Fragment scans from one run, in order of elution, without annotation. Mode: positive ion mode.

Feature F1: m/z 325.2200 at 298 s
| m/z | rel. int. |
|---|---|
| 325.2210 | 999 |
| 195.0822 | 227 |
| 323.1484 | 199 |
| 123.0834 | 148 |
| 99.0428 | 135 |
| 323.1774 | 132 |
| 223.0931 | 130 |
| 213.0995 | 128 |
| 197.0759 | 108 |
| 97.0634 | 97 |

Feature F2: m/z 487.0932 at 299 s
| m/z | rel. int. |
|---|---|
| 487.0932 | 999 |
| 485.1103 | 159 |
| 419.1861 | 74 |
| 485.1814 | 47 |
| 442.1881 | 40 |
| 123.0415 | 39 |
| 401.1678 | 37 |
| 485.2654 | 36 |
| 227.0409 | 34 |
| 125.0630 | 34 |

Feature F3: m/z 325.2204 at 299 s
| m/z | rel. int. |
|---|---|
| 325.2233 | 999 |
| 193.0724 | 159 |
| 119.0850 | 134 |
| 209.0970 | 134 |
| 239.1643 | 125 |
| 213.0996 | 113 |
| 123.0866 | 102 |
| 227.0481 | 92 |
| 295.2873 | 92 |
| 170.0734 | 88 |

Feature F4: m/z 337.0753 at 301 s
| m/z | rel. int. |
|---|---|
| 337.0762 | 999 |
| 137.0587 | 153 |
| 195.0352 | 136 |
| 114.9544 | 112 |
| 287.1299 | 110 |
| 253.0720 | 108 |
| 299.0819 | 104 |
| 153.0502 | 98 |
| 193.0856 | 95 |
| 249.1812 | 95 |

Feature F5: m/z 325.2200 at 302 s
| m/z | rel. int. |
|---|---|
| 325.2188 | 999 |
| 139.0185 | 100 |
| 195.0824 | 84 |
| 220.0884 | 75 |
| 323.1518 | 74 |
| 195.1075 | 62 |
| 299.0697 | 50 |
| 105.0721 | 46 |
| 157.0220 | 42 |
| 153.0396 | 42 |

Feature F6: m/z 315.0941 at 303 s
| m/z | rel. int. |
|---|---|
| 225.0444 | 999 |
| 223.0654 | 949 |
| 207.0329 | 667 |
| 191.0023 | 382 |
| 299.0628 | 359 |
| 209.0139 | 306 |
| 224.0662 | 302 |
| 226.0457 | 123 |
| 208.0357 | 119 |
| 281.0512 | 102 |

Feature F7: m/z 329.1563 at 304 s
| m/z | rel. int. |
|---|---|
| 209.0979 | 999 |
| 105.0326 | 275 |
| 137.0597 | 230 |
| 209.0715 | 220 |
| 137.1333 | 213 |
| 210.1017 | 210 |
| 299.0674 | 204 |
| 329.1548 | 204 |
| 225.0393 | 200 |
| 223.0656 | 171 |

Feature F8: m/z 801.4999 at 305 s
| m/z | rel. int. |
|---|---|
| 801.4997 | 999 |
| 197.0900 | 62 |
| 98.9773 | 57 |
| 287.1442 | 46 |
| 799.5295 | 45 |
| 185.0784 | 44 |
| 615.6808 | 42 |
| 181.0837 | 41 |
| 495.9663 | 36 |
| 165.0489 | 35 |

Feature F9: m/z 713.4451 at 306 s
| m/z | rel. int. |
|---|---|
| 713.4447 | 999 |
| 375.2007 | 52 |
| 391.1861 | 30 |
| 413.1772 | 26 |
| 179.1037 | 23 |
| 226.0256 | 22 |
| 333.1078 | 22 |
| 89.0601 | 21 |
| 275.0574 | 21 |
| 195.0599 | 21 |

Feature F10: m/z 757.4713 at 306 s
| m/z | rel. int. |
|---|---|
| 757.4726 | 999 |
| 755.3523 | 110 |
| 357.1532 | 84 |
| 139.0082 | 77 |
| 207.0329 | 70 |
| 564.6418 | 64 |
| 658.9749 | 60 |
| 254.8372 | 54 |
| 204.9274 | 52 |
| 162.1150 | 49 |

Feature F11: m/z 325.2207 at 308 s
| m/z | rel. int. |
|---|---|
| 325.2206 | 999 |
| 123.0420 | 173 |
| 139.0242 | 171 |
| 323.1521 | 160 |
| 253.1027 | 138 |
| 139.0040 | 135 |
| 309.1314 | 135 |
| 291.0852 | 129 |
| 209.0900 | 127 |
| 97.0663 | 121 |

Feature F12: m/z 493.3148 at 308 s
| m/z | rel. int. |
|---|---|
| 493.3168 | 999 |
| 439.1576 | 129 |
| 439.1774 | 121 |
| 226.9620 | 109 |
| 208.1084 | 88 |
| 419.1729 | 86 |
| 295.1761 | 76 |
| 267.1198 | 74 |
| 142.0604 | 73 |
| 207.1396 | 73 |

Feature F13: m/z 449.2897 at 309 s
| m/z | rel. int. |
|---|---|
| 449.2842 | 999 |
| 419.1774 | 820 |
| 383.1579 | 600 |
| 437.1894 | 354 |
| 365.1531 | 350 |
| 240.9831 | 278 |
| 188.9744 | 269 |
| 401.1653 | 260 |
| 420.1772 | 255 |
| 193.0975 | 246 |

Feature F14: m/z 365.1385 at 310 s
| m/z | rel. int. |
|---|---|
| 365.1368 | 999 |
| 327.1725 | 243 |
| 243.0975 | 211 |
| 103.0366 | 194 |
| 171.1124 | 175 |
| 239.1369 | 171 |
| 144.0489 | 166 |
| 91.0538 | 162 |
| 114.0543 | 162 |
| 207.0613 | 162 |

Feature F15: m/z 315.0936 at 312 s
| m/z | rel. int. |
|---|---|
| 225.0453 | 999 |
| 223.0648 | 980 |
| 207.0340 | 941 |
| 299.0639 | 330 |
| 191.0028 | 314 |
| 209.0120 | 259 |
| 226.0433 | 241 |
| 224.0672 | 191 |
| 281.0540 | 177 |
| 208.0331 | 116 |

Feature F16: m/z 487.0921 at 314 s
| m/z | rel. int. |
|---|---|
| 487.0933 | 999 |
| 123.0839 | 52 |
| 179.0689 | 46 |
| 485.2445 | 39 |
| 419.1970 | 37 |
| 113.0689 | 37 |
| 295.1180 | 37 |
| 133.0989 | 34 |
| 160.0562 | 30 |
| 321.1827 | 29 |

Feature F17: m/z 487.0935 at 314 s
| m/z | rel. int. |
|---|---|
| 487.0923 | 999 |
| 211.0928 | 196 |
| 485.1088 | 173 |
| 123.0419 | 156 |
| 485.2655 | 130 |
| 267.1203 | 125 |
| 355.2291 | 111 |
| 432.7660 | 109 |
| 181.0822 | 107 |
| 267.1694 | 107 |

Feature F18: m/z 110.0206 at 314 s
| m/z | rel. int. |
|---|---|
| 87.0050 | 999 |
| 77.9983 | 413 |
| 96.0101 | 240 |
| 82.9961 | 166 |
| 99.0163 | 166 |
| 100.9443 | 69 |
| 97.0061 | 44 |

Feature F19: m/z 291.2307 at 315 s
| m/z | rel. int. |
|---|---|
| 291.2326 | 999 |
| 225.0058 | 108 |
| 120.9954 | 97 |
| 223.0190 | 88 |
| 249.1052 | 82 |
| 286.1061 | 73 |
| 86.0599 | 69 |
| 135.1151 | 69 |
| 137.0943 | 69 |
| 169.0869 | 69 |

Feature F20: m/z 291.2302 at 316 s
| m/z | rel. int. |
|---|---|
| 291.2315 | 999 |
| 115.0244 | 75 |
| 207.9834 | 70 |
| 121.0164 | 67 |
| 101.0590 | 66 |
| 266.0890 | 62 |
| 163.0045 | 60 |
| 284.1397 | 58 |
| 121.1015 | 56 |
| 219.0402 | 54 |

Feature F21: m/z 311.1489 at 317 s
| m/z | rel. int. |
|---|---|
| 225.0431 | 999 |
| 311.1483 | 619 |
| 191.0015 | 615 |
| 207.0355 | 615 |
| 209.0132 | 607 |
| 309.1690 | 238 |
| 123.0401 | 230 |
| 309.1271 | 227 |
| 223.0627 | 223 |
| 157.0167 | 220 |

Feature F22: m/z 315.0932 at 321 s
| m/z | rel. int. |
|---|---|
| 223.0654 | 999 |
| 225.0456 | 760 |
| 207.0328 | 721 |
| 191.0016 | 438 |
| 299.0630 | 294 |
| 209.0112 | 275 |
| 224.0640 | 202 |
| 208.0345 | 186 |
| 281.0525 | 144 |
| 226.0456 | 122 |

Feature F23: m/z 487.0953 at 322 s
| m/z | rel. int. |
|---|---|
| 487.0943 | 999 |
| 485.1154 | 136 |
| 485.2852 | 58 |
| 123.0432 | 32 |
| 197.0795 | 30 |
| 209.0805 | 27 |
| 211.0962 | 26 |
| 410.3242 | 23 |
| 283.2669 | 22 |
| 86.0590 | 22 |

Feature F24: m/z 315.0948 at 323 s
| m/z | rel. int. |
|---|---|
| 225.0430 | 999 |
| 207.0334 | 848 |
| 223.0646 | 746 |
| 191.0005 | 381 |
| 209.0149 | 324 |
| 299.0652 | 297 |
| 208.0338 | 225 |
| 281.0511 | 196 |
| 224.0648 | 181 |
| 227.0375 | 148 |

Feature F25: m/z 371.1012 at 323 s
| m/z | rel. int. |
|---|---|
| 355.0693 | 999 |
| 285.0095 | 928 |
| 266.9997 | 605 |
| 356.0695 | 331 |
| 268.9832 | 320 |
| 250.9670 | 249 |
| 286.0106 | 232 |
| 357.0725 | 231 |
| 299.0682 | 207 |
| 91.0569 | 178 |

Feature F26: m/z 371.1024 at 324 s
| m/z | rel. int. |
|---|---|
| 355.0718 | 999 |
| 285.0113 | 698 |
| 266.9995 | 423 |
| 356.0728 | 309 |
| 268.9807 | 185 |
| 91.0577 | 178 |
| 250.9688 | 167 |
| 299.0628 | 149 |
| 357.0681 | 138 |
| 248.9890 | 119 |

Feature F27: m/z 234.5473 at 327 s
| m/z | rel. int. |
|---|---|
| 223.0393 | 999 |
| 188.9695 | 141 |
| 232.0464 | 135 |
| 130.9839 | 103 |
| 224.0333 | 91 |
| 191.0046 | 78 |
| 75.0256 | 76 |
| 151.0220 | 57 |
| 214.0389 | 55 |
| 133.0165 | 50 |

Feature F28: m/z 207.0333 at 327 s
| m/z | rel. int. |
|---|---|
| 191.0015 | 999 |
| 84.9601 | 197 |
| 192.0021 | 184 |
| 164.9847 | 131 |
| 195.0265 | 100 |
| 133.0199 | 95 |
| 180.9764 | 95 |
| 134.0652 | 81 |
| 187.0282 | 79 |
| 130.0690 | 78 |

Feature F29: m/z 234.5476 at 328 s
| m/z | rel. int. |
|---|---|
| 223.0401 | 999 |
| 188.9730 | 151 |
| 224.0292 | 147 |
| 225.0373 | 122 |
| 130.9875 | 108 |
| 133.0147 | 93 |
| 206.9754 | 79 |
| 191.1875 | 78 |
| 216.0195 | 72 |
| 210.0787 | 65 |

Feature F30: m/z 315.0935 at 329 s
| m/z | rel. int. |
|---|---|
| 223.0649 | 999 |
| 207.0331 | 572 |
| 225.0435 | 559 |
| 299.0648 | 368 |
| 224.0661 | 302 |
| 191.0019 | 261 |
| 226.0450 | 142 |
| 281.0522 | 111 |
| 209.0132 | 108 |
| 208.0319 | 105 |

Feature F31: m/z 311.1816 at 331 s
| m/z | rel. int. |
|---|---|
| 105.0706 | 999 |
| 193.0990 | 451 |
| 309.1306 | 383 |
| 311.1845 | 355 |
| 233.1374 | 321 |
| 123.0412 | 312 |
| 205.1021 | 309 |
| 207.0359 | 309 |
| 181.0833 | 278 |
| 219.1180 | 261 |

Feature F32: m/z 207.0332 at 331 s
| m/z | rel. int. |
|---|---|
| 191.0043 | 999 |
| 192.0014 | 567 |
| 123.0794 | 459 |
| 178.9659 | 414 |
| 145.0343 | 405 |
| 132.0783 | 396 |
| 133.0567 | 315 |
| 149.0501 | 306 |
| 95.0852 | 288 |
| 84.9582 | 270 |

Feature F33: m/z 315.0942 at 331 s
| m/z | rel. int. |
|---|---|
| 223.0651 | 999 |
| 207.0327 | 412 |
| 225.0449 | 343 |
| 299.0619 | 214 |
| 191.0022 | 151 |
| 281.0534 | 144 |
| 209.0150 | 135 |
| 208.0330 | 116 |
| 224.0674 | 87 |
| 226.0438 | 82 |

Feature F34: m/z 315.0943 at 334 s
| m/z | rel. int. |
|---|---|
| 223.0654 | 999 |
| 225.0441 | 809 |
| 207.0334 | 709 |
| 191.0003 | 483 |
| 299.0642 | 260 |
| 224.0667 | 255 |
| 209.0132 | 129 |
| 281.0533 | 120 |
| 208.0330 | 106 |
| 226.0447 | 78 |

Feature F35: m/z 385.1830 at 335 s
| m/z | rel. int. |
|---|---|
| 207.0334 | 999 |
| 225.0432 | 975 |
| 223.0651 | 841 |
| 191.0009 | 461 |
| 209.0125 | 372 |
| 299.0618 | 363 |
| 281.0522 | 281 |
| 385.1815 | 218 |
| 248.9910 | 201 |
| 267.0013 | 158 |

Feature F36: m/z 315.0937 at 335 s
| m/z | rel. int. |
|---|---|
| 225.0429 | 999 |
| 207.0342 | 738 |
| 223.0657 | 565 |
| 191.0022 | 505 |
| 299.0628 | 230 |
| 281.0543 | 168 |
| 226.0458 | 161 |
| 209.0104 | 156 |
| 300.0658 | 122 |
| 224.0687 | 100 |

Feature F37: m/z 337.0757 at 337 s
| m/z | rel. int. |
|---|---|
| 337.0770 | 999 |
| 335.2198 | 144 |
| 179.0711 | 129 |
| 163.1124 | 123 |
| 277.1776 | 119 |
| 299.0649 | 117 |
| 123.0810 | 112 |
| 230.9524 | 97 |
| 191.0685 | 93 |
| 335.1541 | 91 |

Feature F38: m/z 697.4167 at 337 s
| m/z | rel. int. |
|---|---|
| 697.4138 | 999 |
| 694.4892 | 87 |
| 245.0681 | 54 |
| 695.4027 | 47 |
| 280.0368 | 41 |
| 371.1653 | 41 |
| 179.0699 | 37 |
| 199.0909 | 35 |
| 137.0565 | 34 |
| 383.1537 | 33 |

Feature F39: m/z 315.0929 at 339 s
| m/z | rel. int. |
|---|---|
| 225.0441 | 999 |
| 207.0340 | 657 |
| 223.0644 | 602 |
| 191.0018 | 304 |
| 209.0122 | 289 |
| 224.0651 | 199 |
| 226.0477 | 197 |
| 208.0358 | 192 |
| 299.0640 | 182 |
| 266.9984 | 127 |

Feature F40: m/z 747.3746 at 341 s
| m/z | rel. int. |
|---|---|
| 747.3763 | 999 |
| 195.0853 | 62 |
| 568.2850 | 58 |
| 584.2571 | 34 |
| 462.2252 | 30 |
| 489.2869 | 29 |
| 371.1679 | 26 |
| 211.0770 | 25 |
| 518.2886 | 25 |
| 309.1869 | 25 |

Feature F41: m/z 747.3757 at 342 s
| m/z | rel. int. |
|---|---|
| 747.3759 | 999 |
| 568.2811 | 48 |
| 153.0361 | 47 |
| 569.2812 | 45 |
| 537.3003 | 42 |
| 518.2791 | 38 |
| 139.0197 | 31 |
| 196.0901 | 29 |
| 354.1642 | 28 |
| 299.1069 | 27 |

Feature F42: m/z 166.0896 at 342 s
| m/z | rel. int. |
|---|---|
| 120.0824 | 999 |
| 84.9601 | 840 |
| 133.0151 | 234 |
| 97.9921 | 202 |
| 107.0844 | 180 |
| 166.0903 | 170 |
| 75.0257 | 144 |
| 126.0571 | 144 |
| 124.0972 | 126 |
| 125.0714 | 126 |

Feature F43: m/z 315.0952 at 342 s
| m/z | rel. int. |
|---|---|
| 223.0648 | 999 |
| 225.0445 | 884 |
| 207.0325 | 501 |
| 191.0036 | 302 |
| 299.0647 | 267 |
| 226.0444 | 241 |
| 209.0109 | 206 |
| 248.9934 | 177 |
| 281.0517 | 145 |
| 283.0334 | 133 |

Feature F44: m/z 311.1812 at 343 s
| m/z | rel. int. |
|---|---|
| 105.0712 | 999 |
| 205.1021 | 298 |
| 181.0857 | 269 |
| 309.1776 | 261 |
| 123.0454 | 191 |
| 207.0357 | 179 |
| 311.1836 | 162 |
| 221.1085 | 150 |
| 191.0043 | 145 |
| 219.1137 | 145 |

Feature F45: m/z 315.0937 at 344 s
| m/z | rel. int. |
|---|---|
| 223.0655 | 999 |
| 225.0444 | 832 |
| 207.0326 | 736 |
| 191.0031 | 623 |
| 299.0613 | 394 |
| 209.0125 | 252 |
| 281.0476 | 172 |
| 227.0310 | 141 |
| 226.0396 | 136 |
| 300.0638 | 131 |

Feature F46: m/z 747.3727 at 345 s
| m/z | rel. int. |
|---|---|
| 747.3764 | 999 |
| 211.0813 | 51 |
| 195.0895 | 45 |
| 309.0954 | 44 |
| 568.2919 | 42 |
| 137.0568 | 40 |
| 371.1722 | 40 |
| 385.1853 | 37 |
| 123.0403 | 35 |
| 692.3079 | 34 |

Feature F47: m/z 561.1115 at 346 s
| m/z | rel. int. |
|---|---|
| 561.1113 | 999 |
| 181.0886 | 92 |
| 123.0383 | 88 |
| 277.2142 | 75 |
| 558.2942 | 69 |
| 330.1648 | 66 |
| 244.1331 | 65 |
| 151.0812 | 63 |
| 107.0871 | 62 |
| 85.0329 | 60 |

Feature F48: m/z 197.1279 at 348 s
| m/z | rel. int. |
|---|---|
| 197.1286 | 999 |
| 83.9292 | 166 |
| 165.0968 | 158 |
| 174.9935 | 143 |
| 163.1068 | 139 |
| 123.0815 | 123 |
| 126.0572 | 116 |
| 131.9503 | 112 |
| 144.9256 | 112 |
| 154.9558 | 112 |

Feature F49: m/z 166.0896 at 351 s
| m/z | rel. int. |
|---|---|
| 84.9604 | 999 |
| 120.0814 | 601 |
| 166.0898 | 338 |
| 125.9879 | 238 |
| 154.0593 | 182 |
| 85.0262 | 152 |
| 102.9694 | 149 |
| 144.0354 | 141 |
| 161.0697 | 141 |
| 149.0229 | 123 |

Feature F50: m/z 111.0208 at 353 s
| m/z | rel. int. |
|---|---|
| 87.0060 | 999 |
| 88.0046 | 857 |
| 77.9981 | 271 |
| 78.9989 | 240 |
| 96.0088 | 240 |
| 100.0119 | 166 |
| 97.0087 | 161 |
| 83.9961 | 156 |
| 99.0160 | 154 |
| 98.0050 | 128 |

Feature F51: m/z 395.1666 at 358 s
| m/z | rel. int. |
|---|---|
| 395.1649 | 999 |
| 227.0454 | 94 |
| 97.0667 | 78 |
| 393.2654 | 72 |
| 209.0318 | 64 |
| 179.0666 | 62 |
| 393.2909 | 59 |
| 132.0563 | 55 |
| 146.9765 | 53 |
| 165.0876 | 50 |

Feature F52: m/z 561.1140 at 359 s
| m/z | rel. int. |
|---|---|
| 561.1117 | 999 |
| 123.0408 | 68 |
| 197.0785 | 68 |
| 221.1185 | 65 |
| 559.1416 | 56 |
| 223.0623 | 51 |
| 203.1121 | 43 |
| 206.1289 | 37 |
| 309.1773 | 33 |
| 124.0416 | 31 |

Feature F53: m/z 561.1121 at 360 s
| m/z | rel. int. |
|---|---|
| 561.1165 | 999 |
| 207.0288 | 71 |
| 354.1923 | 68 |
| 127.0127 | 63 |
| 558.4095 | 63 |
| 123.0420 | 55 |
| 149.0982 | 54 |
| 170.0653 | 52 |
| 313.1644 | 49 |
| 223.0956 | 48 |

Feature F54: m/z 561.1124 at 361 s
| m/z | rel. int. |
|---|---|
| 561.1113 | 999 |
| 475.2090 | 98 |
| 193.0833 | 85 |
| 559.1262 | 81 |
| 197.0786 | 79 |
| 213.0473 | 75 |
| 390.2775 | 70 |
| 558.2917 | 67 |
| 218.0468 | 65 |
| 494.0746 | 65 |

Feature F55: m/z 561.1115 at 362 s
| m/z | rel. int. |
|---|---|
| 561.1113 | 999 |
| 241.0362 | 105 |
| 157.1221 | 98 |
| 239.0898 | 96 |
| 357.7320 | 96 |
| 171.0337 | 87 |
| 544.4091 | 87 |
| 209.0817 | 81 |
| 559.1200 | 81 |
| 95.0840 | 76 |

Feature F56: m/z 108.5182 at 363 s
| m/z | rel. int. |
|---|---|
| 87.0049 | 999 |
| 77.9993 | 288 |
| 98.0142 | 109 |

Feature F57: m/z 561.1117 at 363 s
| m/z | rel. int. |
|---|---|
| 561.1144 | 999 |
| 211.0885 | 83 |
| 97.0646 | 77 |
| 269.1515 | 67 |
| 251.0837 | 63 |
| 275.0441 | 63 |
| 97.0874 | 61 |
| 225.0662 | 61 |
| 315.1826 | 57 |
| 505.1624 | 55 |

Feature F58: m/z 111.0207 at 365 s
| m/z | rel. int. |
|---|---|
| 88.0045 | 999 |
| 97.0106 | 711 |
| 78.9995 | 593 |
| 87.0038 | 576 |
| 97.9999 | 495 |
| 100.0128 | 385 |
| 77.9986 | 313 |
| 106.0230 | 195 |
| 107.0187 | 178 |
| 84.0837 | 157 |

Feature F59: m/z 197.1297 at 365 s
| m/z | rel. int. |
|---|---|
| 197.1281 | 999 |
| 136.9345 | 233 |
| 137.0938 | 215 |
| 112.9928 | 170 |
| 150.9732 | 170 |
| 151.0759 | 170 |
| 111.0434 | 161 |
| 139.0740 | 157 |
| 186.0349 | 152 |
| 98.0605 | 139 |

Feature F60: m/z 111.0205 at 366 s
| m/z | rel. int. |
|---|---|
| 88.0056 | 999 |
| 78.9989 | 981 |
| 97.0101 | 657 |
| 89.0022 | 464 |
| 98.0018 | 378 |
| 87.0046 | 375 |
| 96.0111 | 314 |
| 100.0129 | 189 |
| 77.9987 | 175 |
| 97.0298 | 150 |

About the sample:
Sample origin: Eggerthella lenta
Instrument: maXis
Preparation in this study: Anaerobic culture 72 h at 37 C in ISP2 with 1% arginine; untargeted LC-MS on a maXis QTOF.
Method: maXis
Setting: anaerobic, 37 C
Strain: 326I6NA
Medium: ISP2 with 1% arginine
Time: 72 h
Dataset: UCSF E lenta cultures of 30 isolates
Repository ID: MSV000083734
